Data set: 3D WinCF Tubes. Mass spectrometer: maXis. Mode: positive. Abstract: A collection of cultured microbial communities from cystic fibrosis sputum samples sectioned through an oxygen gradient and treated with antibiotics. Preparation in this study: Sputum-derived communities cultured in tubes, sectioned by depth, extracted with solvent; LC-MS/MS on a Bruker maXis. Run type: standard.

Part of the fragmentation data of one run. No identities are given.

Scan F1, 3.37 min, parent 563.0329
         质荷比     相对强度 (%)
=========================
     199.952            5
     271.021            4
     293.011          100
     294.013           20
     295.009           13
     311.033            5
     522.969            4

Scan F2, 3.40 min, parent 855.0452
         质荷比     相对强度 (%)
=========================
     156.011            7
     271.030            7
     272.030            8
     293.012           36
     294.013           16
     295.010           12
     301.071            8
     306.922            7
     311.028            7
     313.131            9
     314.993          100
     315.993            9
     316.989           21
     317.140            7
     317.985            8
     351.016            9
     565.017            9
     580.992            9
     583.005            7
     584.580            7
     600.980           13
     601.014           13
     602.984            7
     608.004            7
     618.993           14
     659.956            7
     688.953            8
     837.925            9

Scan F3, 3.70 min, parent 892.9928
         质荷比     相对强度 (%)
=========================
     156.012           23
     259.044           15
     285.015           54
     285.068           12
     286.022           24
     287.014           12
     307.002           67
     308.009           14
     308.993           24
     311.007           28
     328.982          100
     360.993           15
     464.971           13
     466.558           18
     485.480           17
     585.110           14
     606.974           27
     607.988           18
     608.977           46
     624.996           39
     625.991           21
     626.992           40
     628.973           34
     630.961           27
     646.966           16
     647.055           14
     648.988           14
     649.967           17

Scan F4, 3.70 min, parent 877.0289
         质荷比     相对强度 (%)
=========================
     285.015            5
     307.001          100
     308.004           12
     308.998           38
     310.000            4

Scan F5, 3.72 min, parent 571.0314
         质荷比     相对强度 (%)
=========================
     108.040           12
     130.018            7
     148.831            5
     155.821            4
     156.008          100
     158.008            5
     285.019           50
     286.024            9
     287.015           17
     288.013            8
     322.972            4
     380.916            4
     501.973            5

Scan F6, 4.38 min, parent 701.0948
         质荷比     相对强度 (%)
=========================
     333.063           45
     334.070            7
     355.044          100
     356.045           22
     357.039           11
     367.034            4
     659.082            4

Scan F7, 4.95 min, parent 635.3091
         质荷比     相对强度 (%)
=========================
     125.027           12
     136.001           10
     140.063            9
     155.086            9
     175.035           12
     179.021           11
     182.987           11
     202.069           13
     215.137           10
     246.949           12
     260.915            9
     272.928           10
     278.187          100
     279.189           25
     280.185           13
     312.117           12
     313.131           11
     334.888           11
     340.892            9
     348.981           13
     370.841           12
     372.938           10
     405.083            9
     417.166           10
     426.467           15
     436.842           24
     460.866           10
     501.304           10

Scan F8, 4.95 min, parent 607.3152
         质荷比     相对强度 (%)
=========================
      91.049           10
     117.065           15
     134.997           15
     168.029           10
     170.860           15
     230.166           14
     233.126           50
     234.131           10
     240.892           10
     275.697           12
     278.187          100
     278.243           17
     279.190           54
     312.059           11
     322.951           15
     331.973           13
     334.855           17
     363.967           11
     372.735           10
     380.908           11
     429.461           17
     430.883           10
     437.964           10
     438.922           13
     444.919           15
     477.014           12
     491.886           10
     531.198           12

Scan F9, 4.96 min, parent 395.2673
         质荷比     相对强度 (%)
=========================
     105.064            8
     108.075            9
     118.083          100
     119.087            7
     183.017            9
     202.106           12
     202.946            8
     229.891            7
     231.065            9
     233.130            7
     250.986            8
     257.108            6
     264.825            9
     265.003            8
     274.975            7
     278.182            9
     279.197            5
     280.957            6
     283.124            9
     287.007            7
     309.053            5
     315.952           11
     331.209            6
     332.234            7
     352.107            6
     393.220           10

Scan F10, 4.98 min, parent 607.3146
         质荷比     相对强度 (%)
=========================
      91.055           13
      93.965            9
     134.061           11
     162.051           11
     174.882           10
     178.046            9
     179.061           12
     179.082            9
     182.985            9
     206.096           11
     221.751           10
     233.130           28
     234.128           10
     264.282           11
     266.964           11
     278.112            9
     278.188          100
     279.193           15
     280.196           15
     304.003            9
     344.857           12
     393.039           10
     398.849            9
     398.957           11
     402.925           10
     439.068            9
     451.840            9
     512.085            9

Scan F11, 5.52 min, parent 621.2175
         质荷比     相对强度 (%)
=========================
     149.015           10
     164.053            9
     221.879            8
     264.935           12
     270.098           11
     285.957           12
     289.972            8
     290.965           10
     301.920            9
     320.886           12
     322.102          100
     323.072            8
     323.100            8
     324.102            8
     327.037           10
     337.060            7
     346.864            7
     366.787            8
     388.006            8
     388.139           13
     388.848            9
     419.757            7
     458.813            8
     470.835            8
     478.918            9
     490.041            8
     497.014            7
     555.220           12

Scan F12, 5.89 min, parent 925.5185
         质荷比     相对强度 (%)
=========================
     205.957            6
     275.008            7
     301.130           11
     307.107            9
     336.117           17
     337.126            8
     337.266            6
     431.231            8
     482.982            7
     510.961            7
     575.245            7
     595.886            7
     610.955            8
     615.741            8
     620.263            7
     649.240            8
     651.714            6
     662.783            8
     675.691            7
     685.020            9
     696.593            9
     712.082            8
     733.524            7
     882.992            6
     921.812            7
     922.005          100
     923.016           24
     924.013           10

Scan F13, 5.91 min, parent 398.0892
         质荷比     相对强度 (%)
=========================
      70.927           18
      72.004           16
     240.067           63
     255.158           16
     258.076          100
     259.083           18
     268.060           15
     268.095           88
     274.071           20
     276.089           60
     280.060           62
     294.101           20
     298.075           49
     299.078           32
     310.131           14
     315.094           15
     316.080           30
     317.090           19
     328.088           20
     334.088           24
     336.122           38
     337.123           30
     342.062           15
     346.096           21
     347.092           18
     370.058           25
     388.067           18
     398.088           41

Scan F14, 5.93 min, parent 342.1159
         质荷比     相对强度 (%)
=========================
      92.074            9
     115.026           10
     129.061            7
     158.092            8
     184.109           13
     212.102            8
     213.106           10
     240.071            7
     241.103            8
     242.116            9
     262.990            9
     268.094          100
     269.097           29
     275.113            8
     275.994            8
     276.094            8
     282.308            7
     286.102            9
     304.184            9
     305.079           10
     314.078           11
     319.093           21
     320.092           10
     324.047            7
     327.083            8
     328.096            8
     330.035            7
     333.111            9

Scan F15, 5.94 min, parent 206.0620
         质荷比     相对强度 (%)
=========================
      82.977           59
     130.058           37
     148.082           50
     150.089           49
     168.083           42
     184.109           63
     186.112          100

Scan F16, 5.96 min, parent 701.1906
         质荷比     相对强度 (%)
=========================
      77.011           12
     103.049            9
     129.099           11
     134.026            8
     184.070          100
     185.074           11
     251.973            9
     268.092           58
     269.090           11
     277.102            9
     289.021            9
     313.039           11
     314.135           34
     336.121           33
     337.127           13
     353.093            9
     354.847            9
     378.046            9
     388.054           35
     389.058           15
     399.115            9
     406.071           66
     407.076           12
     409.087            9
     455.098            9
     476.741           10
     605.532            9
     701.193           27

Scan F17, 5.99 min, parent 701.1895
         质荷比     相对强度 (%)
=========================
     125.003           14
     136.986           15
     184.071          100
     184.108           15
     184.175           17
     253.082           13
     268.093           37
     268.138           16
     286.099           14
     314.136           23
     314.210           17
     333.115           19
     336.117           75
     337.134           28
     388.057           26
     389.063           18
     390.053           15
     400.125           13
     406.075           23
     407.072           14
     408.068           14
     424.087           12
     441.939           14
     455.659           12
     488.880           13
     581.364           13
     615.973           14
     701.195           18

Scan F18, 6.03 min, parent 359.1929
         质荷比     相对强度 (%)
=========================
      48.948           14
     111.882            8
     121.098            9
     124.985            9
     128.959            7
     146.028            8
     148.896           10
     172.992            7
     176.926            7
     184.106           16
     186.929            7
     212.102           10
     213.110           12
     215.088            8
     232.995            6
     240.094           12
     241.065            6
     258.078           10
     268.094          100
     268.146           12
     269.099           32
     272.161            8
     274.030            7
     286.099            9

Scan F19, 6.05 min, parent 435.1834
         质荷比     相对强度 (%)
=========================
      97.992           15
     154.941           10
     177.087           11
     185.868            7
     214.893           12
     227.115           13
     229.786           14
     234.919            7
     240.078            9
     241.087           10
     265.055           11
     268.102           19
     269.101           11
     271.937            9
     280.065           21
     290.077            9
     296.084            8
     308.205            8
     309.084            9
     309.148            8
     328.087           12
     336.119          100
     337.124           39
     338.131            8
     346.098            8
     352.029           10
     398.087            8
     420.148           13

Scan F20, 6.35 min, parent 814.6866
         质荷比     相对强度 (%)
=========================
     147.010           11
     158.908           15
     162.051           13
     180.893           12
     184.071          100
     208.005           14
     215.053            9
     315.129           16
     335.959           10
     384.923           15
     419.998           13
     464.859           14
     482.214           10
     505.114           17
     509.807           12
     549.134            9
     579.750           10
     613.711           12
     620.150           14
     627.548            9
     645.477           14
     654.819            9
     664.474           14
     673.596           13
     678.698           16
     689.988           10
     710.021            9
     751.378           10

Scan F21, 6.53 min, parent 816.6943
         质荷比     相对强度 (%)
=========================
     124.999           10
     126.942            7
     140.065            8
     150.977            7
     162.063           10
     184.070          100
     185.074            7
     186.014            6
     211.037            7
     235.953            6
     266.270           10
     280.128            7
     305.089            6
     313.269            9
     317.144            7
     400.093            9
     440.890           10
     472.852            7
     484.967            6
     531.070            6
     633.072            7
     633.632            6
     662.103            8
     698.609            6
     722.919            9
     725.503            7
     758.473            6
     813.682            8

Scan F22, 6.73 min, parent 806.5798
         质荷比     相对强度 (%)
=========================
      97.095           11
     107.081           12
     123.061           14
     124.999           13
     175.132           16
     184.072          100
     270.965           11
     276.817           11
     283.017           13
     290.057           12
     314.114           12
     327.958           13
     446.959           11
     502.761           16
     520.835           11
     526.841           11
     565.011           11
     577.101           13
     625.532           11
     634.764           12
     635.876           11
     678.992           11
     694.925           12
     696.635           12
     721.861           11
     750.499           17
     778.759           13
     806.580           11

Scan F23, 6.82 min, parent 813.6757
         质荷比     相对强度 (%)
=========================
      98.979           12
     134.997            9
     151.007           10
     169.048            9
     184.070          100
     185.073           25
     207.999            8
     245.038           10
     245.188            8
     285.259           10
     289.086            8
     296.074            8
     298.026           10
     385.930            9
     509.995            8
     520.913            8
     575.503            9
     604.203           12
     656.641            8
     670.776            8
     716.445            7
     751.503            9
     751.536           10
     752.604            8
     753.512            8
     756.563            8
     810.611           13
     811.602           11

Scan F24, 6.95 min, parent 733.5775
         质荷比     相对强度 (%)
=========================
      77.898            9
     124.994            8
     184.070          100
     185.072            8
     188.168            9
     314.854            7
     336.907            8
     338.825           10
     339.210           10
     357.869            7
     374.915            9
     415.204            8
     459.018            8
     479.802            7
     496.364            8
     499.296            7
     501.216            8
     518.765           10
     535.220            9
     542.692           10
     549.484            8
     589.059            8
     591.551            7
     597.465           10
     605.915           10
     628.036            8
     634.113            7
     674.174            9

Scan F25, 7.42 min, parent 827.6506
         质荷比     相对强度 (%)
=========================
      81.065           10
     124.999            7
     142.122            9
     184.071          100
     185.074            6
     197.015            7
     270.978            6
     283.991            6
     305.983            7
     308.289            5
     339.291            8
     341.289            6
     374.857            6
     386.223            9
     460.242            6
     502.192            5
     615.969            6
     631.628            6
     649.525            6
     667.491            5
     687.620           17
     689.630           11
     736.732            7
     773.477            7
     781.137            5
     782.565            6
     791.438            7
     812.674            7

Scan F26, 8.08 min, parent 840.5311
         质荷比     相对强度 (%)
=========================
      83.079           15
      86.090           13
     131.076           13
     135.115           12
     141.065           14
     164.005           12
     184.071          100
     185.156           14
     216.914           12
     249.157           13
     291.196           12
     577.517           23
     578.515           22
     579.536           13
     597.484           15
     666.516           15
     667.470           12
     668.482           13
     695.521           12
     722.460           12
     725.548           19
     726.564           16
     778.601           19
     779.603           14
     780.557           20
     782.555           18
     783.563           13
     836.648           14

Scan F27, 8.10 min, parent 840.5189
         质荷比     相对强度 (%)
=========================
      81.065           13
      86.097           17
     155.013           17
     184.071          100
     185.077           32
     282.316           12
     308.247           12
     319.009           12
     367.161           14
     420.977           15
     575.496           23
     577.516           13
     578.522           15
     653.584           14
     655.625           13
     661.615           13
     697.481           14
     725.566           13
     726.560           16
     778.610           13
     779.260           14
     780.585           17
     782.553           26
     782.573           31
     783.565           19
     786.625           17
     788.505           13
     837.682           14

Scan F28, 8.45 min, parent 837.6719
         质荷比     相对强度 (%)
=========================
     109.096           10
     146.978           29
     153.184           10
     184.070          100
     185.076           11
     186.085           10
     187.070           11
     207.205           10
     313.275            9
     362.039            9
     399.226           11
     575.500           29
     577.516           29
     578.516           28
     584.267           10
     597.478           10
     652.612           12
     654.618            9
     666.492            9
     695.570            9
     716.465           10
     723.497           24
     725.572            9
     774.504           10
     780.567           14
     782.555           22
     783.568           17
     837.683           10

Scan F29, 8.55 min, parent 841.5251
         质荷比     相对强度 (%)
=========================
     137.127            8
     146.981            7
     168.065            8
     184.071          100
     184.113            8
     208.013            9
     316.146            7
     502.324            7
     577.520           11
     597.488            7
     604.530            7
     633.627            7
     639.782            8
     644.628            7
     662.604            8
     707.025           11
     721.468            9
     723.488           15
     724.502            9
     780.574           10
     781.558           11
     782.566           25
     783.573            8
     784.563           14
     804.515            7
     837.692            8
     838.662           10
     839.648           10

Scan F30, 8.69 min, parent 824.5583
         质荷比     相对强度 (%)
=========================
      86.092           20
      98.979            9
     145.858           10
     162.963            9
     184.070          100
     205.085           10
     261.256           11
     266.993           10
     274.095            8
     290.080            8
     293.984           10
     302.280            9
     339.283            8
     565.507            7
     572.359            9
     574.496            9
     686.956            8
     687.636           13
     756.551            8
     757.550            8
     762.491            8
     764.589            8
     765.590            7
     768.524            8
     778.609            7
     782.560            9
     804.543            9
     809.577           10

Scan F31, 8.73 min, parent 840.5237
         质荷比     相对强度 (%)
=========================
     124.995           13
     146.980            7
     166.082            7
     184.071          100
     185.073            7
     186.072            7
     241.103            6
     251.984            6
     254.816            8
     262.038            6
     534.307            7
     576.509            7
     577.520           13
     579.526            7
     587.556            6
     654.611           12
     655.581            6
     657.572            6
     723.489            8
     724.627            8
     734.954            6
     778.612            7
     780.558            9
     781.567            8
     782.575           18
     783.568           13
     784.599            7
     836.648            6

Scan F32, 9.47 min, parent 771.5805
         质荷比     相对强度 (%)
=========================
      56.026            5
     184.071          100
     185.073            6
     195.005            6
     215.133            4
     290.139            5
     293.157            5
     432.736            5
     437.317            6
     478.333            5
     561.889            5
     601.517            5
     627.534           17
     628.534           14
     629.548            7
     631.568            5
     632.566            9
     633.583            9
     645.559            5
     715.271            5
     735.566            5
     756.538            6
     760.578            8
     767.526            6
     768.547           12
     769.560           15
     769.578            9
     769.598            8

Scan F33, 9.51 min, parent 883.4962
         质荷比     相对强度 (%)
=========================
     104.103           30
     124.032           13
     140.066           17
     164.000           14
     184.068           40
     216.926           13
     239.242           14
     256.115           14
     266.017           13
     281.975           13
     283.017           48
     284.028           15
     303.983           29
     305.978          100
     408.202           13
     479.154           15
     494.435           13
     562.312           13
     601.512           16
     603.534           32
     604.547           23
     605.549           31
     606.554           25
     700.640           14
     717.590           18
     729.799           14
     880.661           22
     881.724           14

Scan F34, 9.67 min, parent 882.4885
         质荷比     相对强度 (%)
=========================
     104.105           13
     133.971           13
     176.065           15
     181.179           13
     184.076           14
     184.105           14
     189.083           14
     283.018           43
     284.000           17
     286.018           16
     303.985           15
     305.979          100
     306.980           42
     307.316           14
     307.974           18
     335.255           13
     452.313           14
     504.345           13
     577.533           19
     578.516           16
     603.530           21
     604.531           20
     605.536           18
     745.488           23
     758.561           13
     811.589           16
     879.685           16
     882.490           29

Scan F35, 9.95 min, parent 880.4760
         质荷比     相对强度 (%)
=========================
     104.105           17
     105.077           12
     155.186           14
     181.115           11
     184.070           46
     206.136           10
     216.914           12
     221.154           11
     267.999           11
     282.990           15
     283.996           17
     303.980           19
     305.979          100
     307.037           13
     307.971           12
     321.988           10
     331.130           12
     551.502           11
     566.193           11
     577.516           18
     605.549           13
     615.923           10
     650.522           10
     663.372           10
     811.595           10
     816.531           10
     878.791           13
     880.475           23

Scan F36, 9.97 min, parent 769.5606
         质荷比     相对强度 (%)
=========================
     146.979            8
     164.001           15
     176.065            8
     184.070          100
     185.069            9
     185.129            8
     314.273            8
     333.243            8
     380.323            7
     598.475            7
     602.534            8
     625.515           12
     627.534           18
     628.544           20
     629.549           18
     631.562            9
     724.502            7
     725.521           10
     726.542            7
     756.562            9
     758.568           37
     759.574           25
     760.574           15
     761.674            8
     766.546            7
     766.560           14
     767.545           19
     767.593            8

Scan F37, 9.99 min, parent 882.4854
         质荷比     相对强度 (%)
=========================
      86.103           16
     115.069           10
     131.067            9
     184.060           13
     184.077            9
     192.879            8
     277.099           11
     283.015           21
     283.998           11
     284.061            8
     300.196            8
     305.978          100
     306.978           11
     307.971            9
     428.013            9
     444.253            9
     471.172            9
     536.135            9
     574.482            9
     603.607            9
     604.529            9
     605.543           10
     606.559           19
     616.392            9
     760.593            8
     808.688            9
     812.639           11
     880.475           39

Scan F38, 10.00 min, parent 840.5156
         质荷比     相对强度 (%)
=========================
     146.982           16
     174.147           10
     183.098            7
     184.071          100
     218.916            8
     229.925            7
     268.982            7
     281.981            8
     305.982            8
     337.280            8
     485.156            8
     509.169            7
     597.479            8
     629.554            9
     644.513            8
     654.641            7
     721.473            8
     724.499           10
     741.596           10
     780.546           50
     781.550           22
     782.562           32
     783.575            8
     784.623            7
     786.607           11
     836.649           13
     838.524            7
     838.684           14

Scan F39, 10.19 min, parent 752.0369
         质荷比     相对强度 (%)
=========================
      87.041           46
     117.110           18
     133.903           18
     145.082           19
     164.005           16
     175.139           19
     183.101           17
     184.071          100
     200.116           32
     203.125           36
     215.153           17
     233.169           15
     279.182           19
     314.724           18
     316.204           17
     319.205           19
     328.740           16
     334.664           15
     364.272           16
     371.770           16
     435.287           16
     467.362           17
     571.484           18
     577.523           17
     607.565           34
     608.570           20
     697.485           20
     748.580           25

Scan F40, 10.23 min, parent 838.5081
         质荷比     相对强度 (%)
=========================
      69.992           15
      86.095           12
      95.082           13
     117.084           11
     131.030           13
     146.981           15
     184.071          100
     203.127           11
     207.999           11
     216.920           12
     268.002           11
     524.394           10
     550.150           10
     597.457           10
     599.600           11
     616.674           11
     653.685           11
     677.274           10
     721.473           31
     743.584           10
     777.634           11
     778.627           11
     780.486           11
     780.544           66
     780.667           11
     781.570           17
     782.561           18
     783.553           10

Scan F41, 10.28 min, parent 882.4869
         质荷比     相对强度 (%)
=========================
     151.097           16
     184.073           27
     198.970           10
     199.091           11
     206.051           10
     283.021           20
     283.991           12
     303.984           10
     305.978          100
     307.062           10
     336.225           10
     356.156           14
     481.345           12
     575.513           12
     578.522           17
     603.544           19
     605.550           10
     697.491           12
     723.315           14
     780.534           22
     782.576           10
     808.559           13
     816.469           10
     823.488           11
     849.481           11
     875.436           11
     880.477           32
     880.703           25

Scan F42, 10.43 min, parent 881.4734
         质荷比     相对强度 (%)
=========================
      71.889           14
      86.093           15
     208.090           12
     252.203           12
     283.992           19
     287.000           14
     303.980           15
     305.980          100
     306.976           18
     307.973           20
     457.199           15
     503.732           12
     506.354           12
     551.538           12
     556.072           12
     558.254           12
     577.539           12
     603.520           12
     605.291           14
     626.256           14
     698.502           13
     721.594           20
     762.615           14
     773.164           12
     782.595           12
     877.569           13
     877.675           13
     881.472           29

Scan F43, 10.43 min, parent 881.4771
         质荷比     相对强度 (%)
=========================
     101.072            9
     245.212            9
     266.997            9
     272.095            8
     281.992            9
     283.013            9
     283.991            9
     303.984           10
     305.895            9
     305.980          100
     306.055           11
     306.981           22
     341.314            8
     429.280           13
     444.252           10
     487.202           10
     606.545            9
     700.212            9
     751.508           10
     754.535            9
     780.549           10
     781.542            8
     809.590            9
     811.587            8
     811.626            8
     824.570           14
     878.501           14
     881.483           21

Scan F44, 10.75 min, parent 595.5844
         质荷比     相对强度 (%)
=========================
      96.915           13
      97.064           16
      97.099           16
     119.054           13
     133.087           10
     144.015           19
     165.111           14
     176.067           10
     177.105           10
     195.005           10
     211.063           11
     212.144           11
     285.826           14
     309.123           11
     310.306          100
     311.310           16
     312.316           14
     327.331           25
     329.327           11
     371.166           20
     411.263           17
     473.335           11
     535.035           11
     551.208           10
     557.489           11
     575.582           13
     593.369           11
     593.593           14

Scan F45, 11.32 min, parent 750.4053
         质荷比     相对强度 (%)
=========================
      87.042           17
     117.082           17
     124.934           11
     135.115           12
     142.165           16
     176.059           14
     184.068           49
     185.981           11
     199.141           13
     203.122           14
     223.091           11
     231.186           14
     233.176           24
     333.010           14
     457.902           11
     463.221           14
     492.817           11
     605.553           28
     606.542           13
     617.497           18
     708.786           12
     709.378          100
     710.379           61
     711.372           49
     712.443           15
     747.488           19
     747.877           14
     748.483           12

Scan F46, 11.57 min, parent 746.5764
         质荷比     相对强度 (%)
=========================
      98.983            5
     101.059            5
     109.101            4
     117.083            5
     124.114            4
     126.097            5
     134.089            4
     136.125            5
     184.072           22
     185.076            5
     216.918            5
     268.280            5
     302.890            4
     304.983            5
     313.242            5
     337.275            5
     368.844            4
     401.950            4
     603.537           10
     604.533            5
     605.556           16
     606.548            9
     617.499            5
     703.028            5
     709.384          100
     709.518            6
     710.382           18
     711.390            5

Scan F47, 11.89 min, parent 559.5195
         质荷比     相对强度 (%)
=========================
     101.067           12
     104.006           13
     133.099            9
     147.016           10
     158.011           11
     176.058           10
     184.973           10
     213.106           16
     216.021           13
     216.920           11
     225.123           11
     226.953           17
     228.933           11
     230.041            9
     262.236            9
     285.043           11
     299.077            9
     330.851           12
     350.981           15
     362.285           12
     371.178           10
     374.014           12
     446.497           12
     556.402           10
     556.578           11
     557.359            9
     557.537           14
     559.521          100

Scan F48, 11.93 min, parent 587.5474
         质荷比     相对强度 (%)
=========================
      80.945            7
      87.974            6
     144.111           12
     158.933            9
     158.961            9
     162.996            7
     184.888            7
     194.019            8
     218.928           11
     266.845            6
     283.282           10
     306.157            8
     315.052            7
     328.953            8
     379.041            5
     403.269           10
     406.914            8
     431.215            7
     448.984            5
     469.254            7
     515.483            6
     516.355            5
     520.560            5
     545.424            8
     569.529            7
     579.426            7
     585.283           10
     587.546          100

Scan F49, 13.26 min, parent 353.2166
         质荷比     相对强度 (%)
=========================
     107.061           11
     121.072           14
     124.080           11
     131.056           15
     134.066           11
     148.084           49
     160.095           13
     172.088           16
     174.100           10
     180.108           11
     182.893           12
     187.073           14
     188.115           11
     190.101            9
     190.123           13
     191.081           10
     226.113           11
     230.136          100
     231.120           11
     254.108           11
     265.113           11
     268.096           14
     272.142           13
     296.154           10
     308.205            9
     309.176           11
     310.159           11
     351.210           14
